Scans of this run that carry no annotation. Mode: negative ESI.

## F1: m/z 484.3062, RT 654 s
masses: [126.9061]
heights: [999]

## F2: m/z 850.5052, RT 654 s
masses: [126.9053, 483.9727, 804.5020, 805.4990, 806.5063]
heights: [999, 10, 57, 29, 14]

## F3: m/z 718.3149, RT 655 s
masses: [126.9063, 312.2912, 313.2955, 314.2987, 513.2996, 514.0738, 514.2756, 578.2634, 598.2778]
heights: [25, 999, 241, 18, 16, 10, 18, 18, 16]

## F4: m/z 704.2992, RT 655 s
masses: [126.9053, 226.8282, 242.0274, 300.2563, 312.2901, 313.2379, 313.2874, 313.2975, 313.3906, 641.4440, 641.5726, 642.5751, 643.5728, 644.4720, 644.5765, 644.6272, 645.5763, 702.5302]
heights: [165, 51, 85, 88, 594, 45, 51, 88, 59, 53, 160, 999, 397, 43, 101, 43, 85, 53]

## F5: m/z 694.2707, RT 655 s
masses: [126.9045, 200.8491, 365.1612, 647.4208]
heights: [999, 527, 604, 483]

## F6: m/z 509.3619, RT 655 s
masses: [126.9050, 434.2599]
heights: [999, 955]

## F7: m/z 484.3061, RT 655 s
masses: [126.9052, 408.4204]
heights: [999, 441]

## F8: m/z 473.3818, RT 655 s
masses: [219.0877, 220.0885, 457.3544, 473.3855]
heights: [140, 40, 64, 999]

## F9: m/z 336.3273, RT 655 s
masses: [211.3103, 336.3278]
heights: [119, 999]

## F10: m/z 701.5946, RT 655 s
masses: [126.9045, 227.2008, 255.2331, 291.0880, 312.2926, 313.2972, 314.0496, 476.2778, 514.2733, 641.5735, 642.5098, 642.5758, 643.5773]
heights: [74, 48, 35, 23, 181, 34, 36, 38, 43, 999, 24, 651, 132]

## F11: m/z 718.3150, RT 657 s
masses: [312.2913, 313.2941, 387.3225, 423.0260, 503.6027, 578.2729, 579.2718, 598.2791]
heights: [999, 227, 14, 12, 11, 25, 19, 14]

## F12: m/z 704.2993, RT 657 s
masses: [126.9047, 256.2667, 312.2891, 313.2921, 341.2521, 640.5538, 641.5746, 642.5748, 643.5377, 643.5695, 643.6130, 643.9022, 644.5507, 644.5873, 644.7877, 645.4530, 646.5786, 649.2025]
heights: [345, 89, 999, 392, 115, 94, 481, 800, 84, 659, 99, 105, 188, 157, 84, 110, 157, 157]

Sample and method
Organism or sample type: Asparagopsis taxiformis
Acquired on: Bruker timsTOF
Preparation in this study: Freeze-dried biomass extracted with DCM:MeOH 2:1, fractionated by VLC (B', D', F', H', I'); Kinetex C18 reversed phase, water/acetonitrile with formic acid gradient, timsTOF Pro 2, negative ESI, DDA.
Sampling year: 2022
Material: gametophyte thalli
Time: Summer
Sample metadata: site: Bat galim; month: 8
Project: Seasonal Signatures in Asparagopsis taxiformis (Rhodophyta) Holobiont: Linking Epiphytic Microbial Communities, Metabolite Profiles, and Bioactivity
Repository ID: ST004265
